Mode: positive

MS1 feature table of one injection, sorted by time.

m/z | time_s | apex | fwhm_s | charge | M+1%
772.260 | 262 | 5.6e1 | 3 | - | -
520.320 | 262 | 4.3e1 | 4 | - | -
443.290 | 264 | 1.3e2 | 4 | 1 | 35
158.000 | 264 | 1.1e2 | 41 | - | -
186.955 | 264 | 7.3e1 | 34 | - | -
421.118 | 264 | 3.2e1 | 3 | - | -
512.196 | 265 | 8.2e1 | 3 | - | -
143.038 | 265 | 3.0e1 | 7 | - | -
512.204 | 266 | 5.4e1 | 8 | - | -
534.987 | 267 | 4.7e1 | 4 | - | -
177.047 | 267 | 4.6e1 | 4 | - | -
421.011 | 268 | 8.6e1 | 3 | - | -
205.042 | 268 | 8.5e1 | 3 | - | -
206.046 | 268 | 5.8e1 | 4 | - | -
224.077 | 268 | 3.6e1 | 3 | - | -
431.098 | 268 | 3.2e1 | 5 | - | -
532.990 | 268 | 3.0e1 | 4 | - | -
452.024 | 268 | 6.8e1 | 4 | 1 | 48
877.187 | 268 | 3.3e1 | 3 | - | -
504.004 | 269 | 5.7e1 | 4 | - | -
440.106 | 273 | 1.3e2 | 3 | - | -
225.145 | 273 | 1.2e2 | 3 | - | -
154.987 | 273 | 4.2e1 | 24 | - | -
165.124 | 273 | 6.3e1 | 3 | - | -
189.123 | 273 | 5.0e1 | 3 | - | -
575.172 | 275 | 6.7e1 | 3 | - | -
632.068 | 276 | 4.8e1 | 4 | - | -
102.012 | 277 | 4.9e1 | 18 | - | -
186.954 | 279 | 7.5e1 | 25 | - | -
503.187 | 280 | 4.3e1 | 3 | - | -
219.098 | 281 | 4.0e1 | 3 | - | -
783.288 | 283 | 4.9e1 | 4 | 1 | 50
512.199 | 283 | 4.6e1 | 4 | - | -
558.272 | 287 | 5.8e1 | 6 | - | -
123.042 | 287 | 6.9e1 | 4 | - | -
454.050 | 287 | 5.0e1 | 2 | - | -
225.069 | 287 | 4.1e1 | 6 | - | -
237.034 | 287 | 3.3e1 | 4 | - | -
257.099 | 288 | 1.2e2 | 4 | - | -
464.206 | 288 | 8.7e1 | 4 | 1 | 33
